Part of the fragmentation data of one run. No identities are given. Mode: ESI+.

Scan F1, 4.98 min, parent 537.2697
strong (>30%): 339.1946 357.2060
medium (5-30%): 177.0518 207.1019 217.0855 219.1001 275.1293 297.1478 340.1992 358.2070
weak (<5%): 213.0880 231.1006 233.0791 233.1184 247.1292 249.1056 283.1369 355.1850 367.1814 535.3306

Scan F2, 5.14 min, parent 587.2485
strong (>30%): 297.1470 339.1951
medium (5-30%): 279.1400 298.1521 340.1978 341.2044 558.0164

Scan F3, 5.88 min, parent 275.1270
strong (>30%): 163.0395 174.0667 275.1274
medium (5-30%): 161.0602 164.0443 175.0755 205.0499 211.0739 218.0574 257.1151
weak (<5%): 150.0675 173.0613 178.0630 183.0801 187.0771 188.0784 189.0559 199.0761 201.0508 219.0605 231.1374 239.1004 260.1784

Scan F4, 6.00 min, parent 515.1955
strong (>30%): 204.0433 219.1001 279.0900
medium (5-30%): 124.0874 156.0113 205.0466 280.0925 281.0861 413.1627 431.1665 513.2823
weak (<5%): 325.0706

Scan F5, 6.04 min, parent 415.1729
strong (>30%): 395.1832 415.1719
medium (5-30%): 270.0866 396.1870 397.1950
weak (<5%): 219.1023 271.0972 319.1312 363.1539 381.2018 413.2052

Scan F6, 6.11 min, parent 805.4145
strong (>30%): 395.1826 413.1937
medium (5-30%): 396.1871 397.1976 414.1971 415.2088
weak (<5%): 379.1849 398.1979

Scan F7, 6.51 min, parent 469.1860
strong (>30%): 313.0706
medium (5-30%): 165.0185 298.0478 314.0740 325.0702
weak (<5%): 315.0775 327.0868 353.1005

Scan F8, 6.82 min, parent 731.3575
strong (>30%): 359.1608 377.1720
medium (5-30%): 231.0623 360.1628 378.1774 381.2026 382.2067
weak (<5%): 249.0710 363.1905 379.1731

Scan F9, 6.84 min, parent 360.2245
strong (>30%): 219.1004 261.1476 341.2105
medium (5-30%): 207.1003 220.1040 233.1159 259.1316 262.1509 273.1477 285.1472 299.1639 342.2144
weak (<5%): 109.1003 177.0900 201.0894 234.1193 247.1332 274.1513 286.1518 343.2165

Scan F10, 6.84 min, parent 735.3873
strong (>30%): 381.2034
medium (5-30%): 359.1624 363.1926 377.1723 378.1754 382.2065 399.2133
weak (<5%): 360.1661 364.1971

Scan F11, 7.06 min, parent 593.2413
strong (>30%): 388.1906 389.1950 404.1861 470.1622
medium (5-30%): 106.0665 182.0967 267.1353 308.1253 390.1960 405.1874 452.1562 453.1560 471.1716 472.1596 575.2318 576.2363 593.2417
weak (<5%): 370.1766 577.2378

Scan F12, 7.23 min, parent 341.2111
strong (>30%): 219.1008 339.1946
medium (5-30%): 175.1126 213.0906 220.1052 221.1098 233.1187 239.1020 241.0891 250.0968 297.1498 298.1481
weak (<5%): 159.0451 159.0797 177.0535 251.1054 254.0928 255.0916 259.1323

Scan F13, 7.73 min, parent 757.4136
strong (>30%): 184.0732 341.2108 355.1896 373.2010
medium (5-30%): 219.1009 247.0954 285.1499 313.1808 339.1969 342.2125 356.1958 357.2046 374.2058 375.2090 385.2189 403.1845
weak (<5%): 207.0992 220.1049 248.1005 249.1124 297.1480 327.1947 337.1772 340.2010 343.2209 358.2088 381.1961 757.4197

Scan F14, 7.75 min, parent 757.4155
strong (>30%): 184.0726 341.2108 355.1892 373.2000
medium (5-30%): 219.1004 247.0953 248.1004 313.1793 337.1799 339.1951 342.2140 356.1920 357.2043 374.2057 375.2133 385.2177
weak (<5%): 125.0942 207.1003 231.1004 233.1142 249.1132 261.1464 285.1466 327.1977 343.2143 379.1877 397.2319 403.1839

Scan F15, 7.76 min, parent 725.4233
strong (>30%): 219.1006 341.2110
medium (5-30%): 220.1029 342.2121 343.2217
weak (<5%): 221.1036 273.1499 603.3173

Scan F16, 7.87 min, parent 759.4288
strong (>30%): 184.0725 219.1010 341.2111
medium (5-30%): 220.1045 299.1640 339.1955 342.2141 357.2046 358.2072 375.2168 376.2174 385.2184
weak (<5%): 207.1004 249.1130 259.1334 261.1521 263.1085 273.1479 285.1473 287.1631 340.1931 343.2238 355.1905 373.1982 379.1888 381.2002 384.2244 603.3177

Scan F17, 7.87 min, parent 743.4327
strong (>30%): 219.1006 341.2110
medium (5-30%): 220.1020 342.2148 359.2209
weak (<5%): 184.0710 263.1084 273.1482 299.1625 339.1974 343.2205 357.2082 360.2223 385.2179 603.3112 604.3196

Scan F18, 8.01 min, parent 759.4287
strong (>30%): 184.0721 341.2101
medium (5-30%): 185.0759 219.1008 299.1646 339.1956 342.2162 355.1891 357.2078 358.2093 363.1949 373.2037 375.2193 376.2209 377.1713 379.1887
weak (<5%): 124.9984 261.1487 340.1984 343.2310 356.1937 364.1974 381.1958 385.2127 739.3892

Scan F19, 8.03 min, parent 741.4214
strong (>30%): 339.1959 341.2106
medium (5-30%): 219.1005 340.1970 342.2134 357.2042 359.2212 385.2216
weak (<5%): 184.0718 261.1442 343.2188 355.1907 358.2072 383.1992 573.4897 725.4188

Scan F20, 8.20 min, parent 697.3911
strong (>30%): 313.1795 341.2111
medium (5-30%): 191.0694 219.1012 233.1174 314.1835 342.2141 357.1890 385.2201
weak (<5%): 245.1200 257.1180 261.1464 315.1852 343.2159 697.3882

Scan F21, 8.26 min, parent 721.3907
strong (>30%): 337.1801 341.2112
medium (5-30%): 219.1030 335.1622 338.1841 342.2111 577.5200
weak (<5%): 235.1095 281.1103 308.2942 339.1680 357.2016 363.1883 381.1951 385.2210 578.5176

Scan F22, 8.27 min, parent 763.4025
strong (>30%): 184.0719 379.1890
medium (5-30%): 185.0767 195.0018 355.1908 357.2034 361.1753 363.1936 364.1954 377.1712 380.1944 381.1980 760.5872
weak (<5%): 219.1002 339.1939 359.1569 373.1967 378.1803 573.4939 761.5941

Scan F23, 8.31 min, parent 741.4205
strong (>30%): 341.2108
medium (5-30%): 219.1003 257.1172 301.1227 339.1932 342.2134 343.2181 355.1891 357.2074
weak (<5%): 184.0748 207.0998 261.1454 285.1463 300.1281 302.1296 356.1940 358.2104 359.2186 385.2226 573.4881 603.5317 725.4310

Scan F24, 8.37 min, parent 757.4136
strong (>30%): 184.0726 341.2106 355.1891 373.1994
medium (5-30%): 219.1007 233.0815 245.1152 251.0885 297.1486 313.1811 327.1957 337.1775 339.1957 340.1926 342.2142 356.1924 357.2029 374.2012 375.2130 385.2188
weak (<5%): 185.0753 220.1012 233.1180 257.1165 273.1444 286.1561 299.1225 338.1819

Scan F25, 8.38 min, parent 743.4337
strong (>30%): 341.2108 357.2057
medium (5-30%): 184.0707 219.1019 231.1003 232.1044 339.1924 342.2127 358.2075 401.2113 573.4841 574.4943 603.5308 604.5445 741.3601 741.4113
weak (<5%): 109.0999 265.2484 343.2184 358.1501

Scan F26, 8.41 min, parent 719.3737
strong (>30%): 335.1620 363.1933
medium (5-30%): 336.1651 337.1756 364.1964 365.2052 577.5139
weak (<5%): 341.2094 575.5000 578.5325

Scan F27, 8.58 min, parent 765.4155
strong (>30%): 381.2037
medium (5-30%): 184.0731 363.1974 364.1971 379.1859 382.2065 385.1764 399.2132 428.1842 429.1863 446.1981 447.1974
weak (<5%): 195.0011 247.0904 323.1050 341.2105 357.2052

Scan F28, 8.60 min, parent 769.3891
strong (>30%): 429.1842 769.3837
medium (5-30%): 184.0714 195.0020 381.2028 382.2039 385.1742 386.1771 428.1864 430.1940 446.1942 447.1937 448.1935
weak (<5%): 339.1997 363.1931 364.1954 701.3214 767.4845

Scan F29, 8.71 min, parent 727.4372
strong (>30%): 341.2098 343.2259
medium (5-30%): 219.1001 261.1494 342.2130 344.2303
weak (<5%): 220.1028 263.1082 273.1464 385.2217

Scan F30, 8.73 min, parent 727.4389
strong (>30%): 341.2109 343.2263
medium (5-30%): 219.1007 261.1474 342.2142 344.2290
weak (<5%): 220.1025 263.1056 285.1493 385.2166

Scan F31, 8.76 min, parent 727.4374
strong (>30%): 341.2107
medium (5-30%): 219.1006 342.2142 343.2253 344.2298 385.2183
weak (<5%): 207.1010 220.1039 261.1476 273.1480 285.1475

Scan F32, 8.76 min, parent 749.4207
strong (>30%): 363.1926
medium (5-30%): 364.1953 365.2067 366.2119

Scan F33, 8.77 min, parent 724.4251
strong (>30%): 341.2107
medium (5-30%): 219.1006 342.2138 343.2243 385.2181
weak (<5%): 261.1476

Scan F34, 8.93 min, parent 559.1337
strong (>30%): 559.1326
medium (5-30%): 223.0605 225.0402 301.0574 357.0584

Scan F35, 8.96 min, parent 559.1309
strong (>30%): 559.1300
medium (5-30%): 224.0642 301.0584 357.0658 358.0723
weak (<5%): 223.0633 225.0393 227.0371 287.0099 299.0607 300.0576 355.0680

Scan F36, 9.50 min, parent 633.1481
strong (>30%): 633.1508
medium (5-30%): 223.0609 225.0619 299.0650 355.0671 356.0694 357.0663
weak (<5%): 224.0633 227.0416 285.0066 286.0085 287.0070 301.0568 358.0692 359.0648 361.0285 372.0993 373.0981 375.0917

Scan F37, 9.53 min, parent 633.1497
strong (>30%): 633.1512
medium (5-30%): 223.0637 225.0594 285.0096 287.0034 299.0644 300.0618 301.0578 355.0709 356.0714 357.0689
weak (<5%): 149.0427 224.0647 226.0414 226.0596 227.0384 281.0504 282.0514 283.0486 286.0092 302.0645 358.0668 359.0309 360.0291 361.0268 372.0958 373.1046 431.0872

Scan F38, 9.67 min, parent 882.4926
strong (>30%): 305.9792 882.4912
medium (5-30%): 283.0191 283.9955 303.9835 306.9801 880.4853
weak (<5%): 289.9859 307.9825 577.5160 603.5341 605.5483 613.4866 782.5556

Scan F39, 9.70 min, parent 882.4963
strong (>30%): 305.9792 882.4964
medium (5-30%): 283.0175 283.9997 306.9780 603.5328 604.5420 880.4918
weak (<5%): 104.1062 268.0148 303.9846 307.9835 578.5343 605.5498 782.5840

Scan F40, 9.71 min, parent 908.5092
strong (>30%): 305.9801 908.5056
medium (5-30%): 303.9848 306.9822 307.9839 906.4988
weak (<5%): 628.2524 782.5713 783.5707

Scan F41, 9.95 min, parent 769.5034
strong (>30%): 184.0733 195.0028 629.5480
medium (5-30%): 164.0028 575.5009 576.5091 577.5112 597.4780 598.4899 599.4905 605.5525 627.5422 630.5555 769.4985
weak (<5%): 578.5232

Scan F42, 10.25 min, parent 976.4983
strong (>30%): 749.5096 808.5837 809.5868
medium (5-30%): 146.9791 184.0732 309.2805 577.5190 599.5079 603.5321 625.5134 750.5102 806.5757 810.5878

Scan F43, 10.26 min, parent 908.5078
strong (>30%): 305.9801 908.5085
medium (5-30%): 306.9822 307.9794
weak (<5%): 104.1050 303.9851 603.5346 906.5151

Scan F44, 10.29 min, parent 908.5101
strong (>30%): 305.9802 908.5107
medium (5-30%): 306.9812 307.9812
weak (<5%): 289.9844 303.9869 603.5345 906.5058

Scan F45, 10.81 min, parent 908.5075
strong (>30%): 305.9795 908.5078
medium (5-30%): 306.9813 307.9799
weak (<5%): 303.9856

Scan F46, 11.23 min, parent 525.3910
strong (>30%): 522.5972 523.6019 525.3893
medium (5-30%): 523.3560
weak (<5%): 190.9015 270.3195

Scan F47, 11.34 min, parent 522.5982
strong (>30%): 522.5978
weak (<5%): 270.3160

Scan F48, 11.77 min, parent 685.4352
strong (>30%): 685.4368
weak (<5%): 173.9893

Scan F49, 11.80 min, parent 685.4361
strong (>30%): 685.4359

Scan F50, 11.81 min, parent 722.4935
strong (>30%): 685.4368
medium (5-30%): 495.2661 551.3297 552.3347 607.3905 608.3943 663.4532 664.4589 686.4398
weak (<5%): 439.1974 496.2717

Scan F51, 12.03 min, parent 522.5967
strong (>30%): 522.5976
medium (5-30%): 152.9628

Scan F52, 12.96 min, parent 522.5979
strong (>30%): 522.5979
medium (5-30%): 237.9850

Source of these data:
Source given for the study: food metagenome
Mass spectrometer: maXis
Study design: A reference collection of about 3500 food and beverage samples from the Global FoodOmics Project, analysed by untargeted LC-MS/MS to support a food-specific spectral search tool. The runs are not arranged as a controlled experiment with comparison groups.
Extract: ethanol
Material: food and beverage
Method: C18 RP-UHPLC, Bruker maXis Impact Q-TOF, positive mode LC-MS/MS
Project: Global Foodomics dataset 3500
Keywords: food
Repository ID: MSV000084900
